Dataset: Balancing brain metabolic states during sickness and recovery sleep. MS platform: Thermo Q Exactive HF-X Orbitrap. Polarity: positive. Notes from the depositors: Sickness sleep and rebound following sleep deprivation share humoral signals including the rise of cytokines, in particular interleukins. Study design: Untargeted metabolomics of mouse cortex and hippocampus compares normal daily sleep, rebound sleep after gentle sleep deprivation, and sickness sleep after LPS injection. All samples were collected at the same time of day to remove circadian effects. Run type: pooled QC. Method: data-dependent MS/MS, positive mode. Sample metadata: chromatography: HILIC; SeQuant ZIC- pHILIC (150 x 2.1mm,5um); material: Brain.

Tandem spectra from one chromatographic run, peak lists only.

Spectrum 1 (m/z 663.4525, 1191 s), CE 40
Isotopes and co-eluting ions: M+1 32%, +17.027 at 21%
57.0700 29
61.9987 9
163.9304 12
199.9792 12
207.8556 10
251.0463 19
327.0778 94
383.1405 56
439.2003 69
495.2622 63
551.3282 77
607.3878 100
663.4493 30

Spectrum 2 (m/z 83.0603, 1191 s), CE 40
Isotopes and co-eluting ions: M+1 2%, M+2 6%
55.0542 40
79.8140 5
83.0602 100

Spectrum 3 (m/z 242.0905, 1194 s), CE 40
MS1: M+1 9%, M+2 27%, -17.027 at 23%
127.9877 5
140.9958 5
145.9982 6
159.0054 4
159.9777 11
160.0080 5
161.0219 41
170.0215 14
172.1147 4
188.0326 100
197.0331 47
199.9728 6
227.1595 18

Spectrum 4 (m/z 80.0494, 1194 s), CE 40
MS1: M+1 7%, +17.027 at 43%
53.0390 1
80.0493 100

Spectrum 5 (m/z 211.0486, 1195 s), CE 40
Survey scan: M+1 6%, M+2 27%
105.0334 9
125.9719 5
127.9877 13
145.9982 22
149.0596 10
159.9776 32
161.0218 55
170.0222 5
188.0325 100
201.9670 4

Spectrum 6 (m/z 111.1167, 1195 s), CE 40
69.0698 6
70.0650 100

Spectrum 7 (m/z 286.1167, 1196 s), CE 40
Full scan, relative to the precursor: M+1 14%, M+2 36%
157.0266 19
159.0064 55
161.0219 56
161.0348 10
170.0221 100
171.0170 41
175.0013 55
175.0376 11
193.8180 9
214.0485 46
228.8754 24
232.0585 50
241.0580 39
244.1192 9

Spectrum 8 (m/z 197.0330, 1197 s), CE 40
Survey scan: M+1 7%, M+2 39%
116.9716 4
127.9877 10
140.9952 4
145.9982 17
159.9775 23
161.0217 50
170.0222 7
173.9932 4
188.0326 100
197.0322 9

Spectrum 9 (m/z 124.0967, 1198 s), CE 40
83.0603 100
107.0601 22

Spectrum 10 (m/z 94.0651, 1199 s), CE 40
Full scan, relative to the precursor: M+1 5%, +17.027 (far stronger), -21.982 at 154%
87.6386 1
94.0650 100

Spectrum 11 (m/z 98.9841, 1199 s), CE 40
71.0490 6
82.0650 7
98.9840 100

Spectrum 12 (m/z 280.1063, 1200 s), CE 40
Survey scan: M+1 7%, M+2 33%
140.9956 6
142.0035 5
143.0118 5
149.0230 24
150.0268 22
159.0061 15
160.0138 15
161.0223 9
170.0103 6
171.0175 6
171.0427 5
172.0267 5
172.9860 6
173.9930 25
182.0222 5
184.0380 7
185.0220 7
197.0451 16
210.0538 5
212.0689 10
228.0647 4
232.9075 4
238.0592 48
239.0797 100
239.1381 6

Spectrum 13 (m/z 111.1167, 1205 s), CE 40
55.0544 4
69.0700 12
70.0651 100

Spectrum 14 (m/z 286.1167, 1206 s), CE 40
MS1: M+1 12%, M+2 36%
156.9901 15
157.0263 17
159.0064 60
161.0214 40
170.0222 100
171.0171 52
175.0008 59
214.0483 51
232.0586 61
241.0585 44

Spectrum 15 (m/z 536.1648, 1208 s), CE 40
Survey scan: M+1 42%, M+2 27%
73.0467 39
83.0318 5
91.0572 26
110.9179 5
149.0448 17
167.0552 34
187.9014 6
214.0859 5
266.9986 10
281.0519 13
283.0302 17
299.0613 100
304.2773 8
344.9753 25
359.0302 7
415.0370 14
503.1086 12

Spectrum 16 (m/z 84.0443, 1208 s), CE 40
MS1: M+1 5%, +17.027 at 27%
56.0496 19
84.0443 100

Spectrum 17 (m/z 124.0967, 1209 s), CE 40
60.0752 10
83.0603 100
107.0603 24

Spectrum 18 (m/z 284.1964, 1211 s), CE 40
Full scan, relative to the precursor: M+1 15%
57.0701 48
74.0600 28
88.0753 53
239.1394 100
243.0734 49
278.9382 31

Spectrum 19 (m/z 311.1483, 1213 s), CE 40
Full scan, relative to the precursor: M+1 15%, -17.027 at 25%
135.0440 8
161.0953 5
173.9927 5
184.0383 6
210.0534 10
212.0692 8
228.0645 5
238.0592 66
239.0799 100
255.1210 5
265.9459 6
266.0910 16
288.2238 5

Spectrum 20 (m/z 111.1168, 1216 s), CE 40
55.0545 4
69.0699 13
70.0651 100

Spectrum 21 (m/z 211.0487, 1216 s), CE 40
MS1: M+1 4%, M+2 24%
105.0336 14
116.9718 4
125.9723 5
127.9879 14
145.9984 25
149.0596 14
159.9777 32
161.0218 61
170.0223 6
188.0327 100
201.9682 7
211.0485 4

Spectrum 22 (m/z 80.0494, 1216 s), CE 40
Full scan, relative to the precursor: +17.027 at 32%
53.0389 1
80.0494 100

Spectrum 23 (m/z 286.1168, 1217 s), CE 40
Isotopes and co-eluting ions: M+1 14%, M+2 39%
100.9780 12
116.9715 17
126.9789 13
157.0274 19
159.0062 50
161.0213 51
170.0222 100
171.0173 31
175.0009 53
183.9396 14
214.0492 51
230.8686 14
230.8924 21
232.0585 49
241.0591 50

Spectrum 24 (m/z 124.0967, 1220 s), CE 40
60.0733 8
60.0767 7
83.0603 100
107.0604 16

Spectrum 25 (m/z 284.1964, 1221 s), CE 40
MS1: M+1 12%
57.0700 72
82.9881 26
86.9738 26
88.0761 32
193.1339 53
231.0388 65
239.1387 100
243.0744 81

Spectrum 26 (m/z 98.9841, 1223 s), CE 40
57.0338 3
71.0493 2
79.0541 3
81.0699 3
81.8943 3
82.0649 5
98.9840 100

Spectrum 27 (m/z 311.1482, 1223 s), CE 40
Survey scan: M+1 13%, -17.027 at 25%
104.9766 5
125.0974 5
161.0963 12
197.0459 7
210.0542 6
238.0593 57
239.0798 100
266.0908 19

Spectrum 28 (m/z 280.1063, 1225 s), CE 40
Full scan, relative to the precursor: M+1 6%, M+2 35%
57.0701 5
73.9694 4
140.9958 5
142.0039 5
143.9949 4
149.0230 33
150.0267 37
159.0057 17
160.0138 13
161.0217 7
167.0118 6
169.0132 4
169.0277 4
170.0108 7
171.0174 8
171.0422 4
172.0270 5
173.9924 24
184.0378 13
185.0215 5
197.0461 20
210.0530 4
212.0688 8
238.0585 45
239.0799 100
239.1390 11
255.0751 4

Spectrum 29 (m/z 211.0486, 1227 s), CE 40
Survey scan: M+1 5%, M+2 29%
105.0332 15
116.9719 5
125.9721 7
127.9876 14
145.9985 24
149.0589 15
159.9774 35
161.0216 65
170.0228 4
188.0326 100
201.9686 5
211.0488 5

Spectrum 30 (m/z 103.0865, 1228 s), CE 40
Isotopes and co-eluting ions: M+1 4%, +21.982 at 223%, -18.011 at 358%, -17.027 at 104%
50.0665 100
53.7675 91

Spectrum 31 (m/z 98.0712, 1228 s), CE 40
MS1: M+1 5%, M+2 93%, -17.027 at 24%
56.0496 30
79.0541 61
81.0699 100
98.0715 29

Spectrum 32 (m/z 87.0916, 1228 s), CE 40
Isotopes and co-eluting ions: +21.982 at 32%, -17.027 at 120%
70.0650 100
87.0915 39

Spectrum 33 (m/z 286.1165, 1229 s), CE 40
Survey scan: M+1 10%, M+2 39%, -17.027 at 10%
69.9861 14
74.8829 15
159.0060 58
161.0217 55
170.0220 100
171.0175 43
171.1133 13
175.0016 59
214.0482 59
219.9650 16
232.0353 15
232.0593 39
236.8727 15
241.0590 38

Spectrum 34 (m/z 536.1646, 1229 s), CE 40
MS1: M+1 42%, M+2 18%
73.0467 30
78.0367 4
91.0573 22
149.0445 20
167.0552 40
173.9724 5
206.9025 4
225.0427 14
239.0937 8
266.9984 7
281.0508 11
283.0278 9
299.0263 8
299.0613 100
344.9758 18
415.0359 12
503.1042 13

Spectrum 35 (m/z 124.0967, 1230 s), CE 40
60.0753 11
83.0603 100
107.0604 23

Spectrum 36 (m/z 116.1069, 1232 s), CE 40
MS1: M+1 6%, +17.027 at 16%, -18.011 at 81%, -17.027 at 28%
55.0280 8
55.0544 20
57.0702 9
59.9902 13
60.9028 9
70.0650 41
72.0807 100
73.0649 8
74.0962 18
74.9374 29
88.0214 11
88.0753 21
98.0965 44
116.1069 99

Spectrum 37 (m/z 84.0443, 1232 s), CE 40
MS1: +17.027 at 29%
56.0496 19
84.0443 100

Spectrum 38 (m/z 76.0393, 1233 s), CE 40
52.7612 89
60.6157 100

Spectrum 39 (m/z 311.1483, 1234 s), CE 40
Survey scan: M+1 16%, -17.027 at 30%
135.0442 15
161.0957 10
166.8954 5
232.2113 11
238.0597 59
239.0800 100
266.0909 21

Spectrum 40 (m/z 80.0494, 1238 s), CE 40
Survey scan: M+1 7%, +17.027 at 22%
53.0386 1
80.0493 100
